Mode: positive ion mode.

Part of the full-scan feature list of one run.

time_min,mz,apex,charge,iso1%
14.78,101.009,1.3e1,-,-
14.78,654.330,6.1e0,-,-
14.79,550.543,2.3e1,-,-
14.79,540.202,1.1e1,-,-
14.79,631.617,7.1e0,-,-
14.79,128.959,5.5e0,-,-
14.80,165.998,2.2e1,-,-
14.80,617.594,8.5e0,-,-
14.80,124.967,6.1e0,-,-
14.80,153.133,5.1e0,-,-
14.81,284.925,3.8e1,-,-
14.81,522.516,1.9e1,1,36
14.81,338.351,1.7e1,-,-
14.81,466.261,1.2e1,-,-
14.81,158.977,1.1e1,-,-
14.81,495.475,7.1e0,-,-
14.82,589.555,8.1e0,-,-
14.82,482.472,1.8e1,-,-
14.83,113.021,4.2e1,-,-
14.83,485.292,1.6e1,-,-
14.83,102.510,6.1e0,-,-
14.84,483.469,8.1e0,-,-
14.84,567.574,8.1e0,-,-
14.85,282.291,4.3e1,-,-
14.85,493.466,1.1e1,-,-
14.85,178.999,1.1e1,-,-
14.86,468.461,1.7e1,-,-
14.86,391.294,1.0e1,-,-
14.87,520.490,2.5e1,-,-
14.87,494.482,2.4e1,-,-
14.87,524.521,2.1e1,-,-
14.87,616.594,1.4e1,-,-
14.87,563.563,1.2e1,-,-
14.87,103.962,9.1e0,-,-
14.87,454.442,9.1e0,-,-
14.87,537.537,9.1e0,-,-
14.87,125.976,7.1e0,-,-
14.87,142.997,2.5e1,-,-
14.87,480.471,1.7e1,-,-
14.87,598.566,6.1e0,-,-
14.88,453.796,2.8e1,-,-
14.88,636.657,2.0e1,-,-
14.88,102.136,1.5e1,-,-
14.88,270.109,1.0e1,-,-
14.88,686.661,7.1e0,-,-
14.88,311.271,6.1e0,-,-
14.89,534.514,2.7e1,-,-
14.89,470.478,1.2e1,-,-
14.89,539.190,1.0e1,-,-
14.89,528.550,9.1e0,-,-
14.90,146.982,1.6e1,-,-
14.90,558.527,1.3e1,-,-
14.90,607.574,4.1e0,-,-
14.91,241.896,2.7e1,-,-
14.91,610.633,2.1e1,-,-
14.91,504.465,2.0e1,-,-
14.91,715.210,9.1e0,-,-
14.91,124.965,7.1e0,-,-
14.93,313.924,2.0e1,-,-
14.93,245.893,4.0e1,-,-
14.93,467.290,1.4e1,-,-
14.93,582.620,1.3e1,-,-
14.93,182.197,1.2e1,-,-
14.93,569.598,1.2e1,-,-
14.93,588.560,1.1e1,-,-
14.93,113.521,9.1e0,-,-
14.94,494.483,2.1e1,-,-
14.94,564.555,2.1e1,-,-
14.94,156.997,1.7e1,-,-
14.94,440.442,7.1e0,-,-
14.95,496.490,3.1e1,-,-
14.95,548.530,1.9e1,-,-
14.95,572.536,9.1e0,-,-
14.95,598.549,8.9e0,-,-
14.96,568.568,2.2e1,-,-
14.96,547.512,1.3e1,-,-
14.96,185.989,1.2e1,-,-
14.96,109.523,9.1e0,-,-
14.96,661.626,8.1e0,-,-
14.97,534.522,2.1e1,-,-
14.97,506.486,2.0e1,-,-
14.97,468.474,1.8e1,-,-
14.97,102.128,1.5e1,-,-
14.97,393.811,5.7e0,-,-
14.98,535.512,1.3e1,-,-
14.98,111.704,5.1e0,-,-
14.98,580.591,2.9e1,-,-
14.98,552.550,1.9e1,-,-
14.98,103.967,1.4e1,-,-
14.98,102.097,1.4e1,-,-
14.98,337.177,9.1e0,-,-
14.98,516.469,9.1e0,-,-
14.99,618.615,2.0e1,-,-
14.99,137.970,1.2e1,-,-
14.99,652.678,1.1e1,-,-
15.00,538.539,2.6e1,-,-
15.00,494.819,2.3e1,-,-
15.00,566.581,2.2e1,-,-
15.00,480.463,1.9e1,-,-
15.00,113.526,1.1e1,-,-
15.00,160.988,9.1e0,-,-
15.02,578.579,2.4e1,-,-
15.02,244.898,2.2e1,-,-
15.02,271.246,1.6e1,-,-
15.02,565.554,1.1e1,-,-
15.02,651.661,1.0e1,-,-
15.02,302.991,1.0e1,-,-
15.02,677.691,8.1e0,-,-
15.03,510.512,3.0e1,-,-
15.03,178.997,1.0e1,-,-
15.04,520.498,3.1e1,-,-
15.04,576.561,2.8e1,-,-
15.04,113.969,2.8e1,-,-
15.04,117.969,2.3e1,-,-
15.04,586.551,1.5e1,-,-
15.04,588.551,1.4e1,-,-
15.04,215.893,1.4e1,-,-
15.04,600.566,1.1e1,-,-
15.04,136.031,9.1e0,-,-
15.04,534.516,3.2e1,-,-
15.04,619.628,1.2e1,-,-
15.04,595.604,1.1e1,-,-
15.04,153.965,1.0e1,-,-
15.05,142.995,3.7e1,-,-
15.05,646.649,1.8e1,-,-
15.05,480.476,1.7e1,-,-
15.05,688.681,1.4e1,-,-
15.05,125.978,1.2e1,-,-
15.07,508.502,2.9e1,-,-
15.07,536.524,2.8e1,-,-
15.07,512.524,2.3e1,-,-
15.07,632.623,1.8e1,-,-
15.07,637.327,1.4e1,-,-
15.07,579.561,1.3e1,-,-
15.07,102.093,1.2e1,-,-
15.07,639.164,9.1e0,-,-
15.07,109.524,9.1e0,-,-
15.08,101.014,3.8e1,-,-
15.08,338.356,2.7e1,-,-
15.08,592.595,2.7e1,-,-
15.09,552.561,3.5e1,-,-
15.09,101.971,2.1e1,-,-
15.09,244.887,1.9e1,-,-
15.09,574.536,1.8e1,-,-
15.09,645.604,1.4e1,-,-
15.09,551.549,1.3e1,-,-
15.09,485.308,1.1e1,-,-
15.10,100.963,2.6e1,-,-
15.10,103.964,1.9e1,-,-
15.10,494.822,1.9e1,-,-
15.10,113.519,1.5e1,-,-
15.10,179.000,1.4e1,-,-
15.10,224.996,1.3e1,-,-
15.10,504.459,1.1e1,-,-
15.10,124.090,7.3e0,-,-
15.11,716.706,8.1e0,-,-
15.11,928.243,8.1e0,-,-
15.12,113.971,2.9e1,-,-
15.12,646.625,2.1e1,-,-
15.12,549.517,1.6e1,-,-
15.12,637.649,1.6e1,-,-
15.12,666.715,1.2e1,-,-
15.13,566.569,3.1e1,-,-
15.13,241.900,2.7e1,-,-
15.13,117.966,2.7e1,-,-
15.13,618.602,2.4e1,-,-
15.13,662.678,2.1e1,-,-
15.13,537.527,1.9e1,-,-
15.13,674.661,1.7e1,-,-
15.13,611.625,1.3e1,-,-
15.14,580.599,3.0e1,-,-
15.14,632.612,2.5e1,-,-
15.14,468.455,1.5e1,-,-
15.14,302.910,1.3e1,-,-
15.14,111.280,1.0e1,-,-
15.15,586.554,1.1e1,-,-
15.15,136.024,9.4e0,-,-
15.15,165.997,4.3e1,-,-
15.15,520.499,3.6e1,-,-
15.15,114.019,3.1e1,-,-
15.15,484.501,1.3e1,-,-
15.15,591.564,1.0e1,-,-
15.15,102.513,9.1e0,-,-
15.16,142.996,3.9e1,-,-
15.16,594.609,2.9e1,-,-
15.16,313.918,2.6e1,-,-
15.16,494.480,2.0e1,-,-
15.16,582.618,1.9e1,-,-
15.16,518.484,1.6e1,-,-
15.16,603.582,1.5e1,-,-
15.16,523.524,1.5e1,-,-
15.16,102.098,1.4e1,-,-
15.16,101.963,1.3e1,-,-
15.16,703.719,5.1e0,-,-
15.17,538.547,4.2e1,-,-
15.17,101.512,4.0e1,-,-
15.17,590.570,2.3e1,-,-
15.17,630.595,1.9e1,-,-
15.17,102.134,1.9e1,-,-
15.17,553.548,1.8e1,-,-
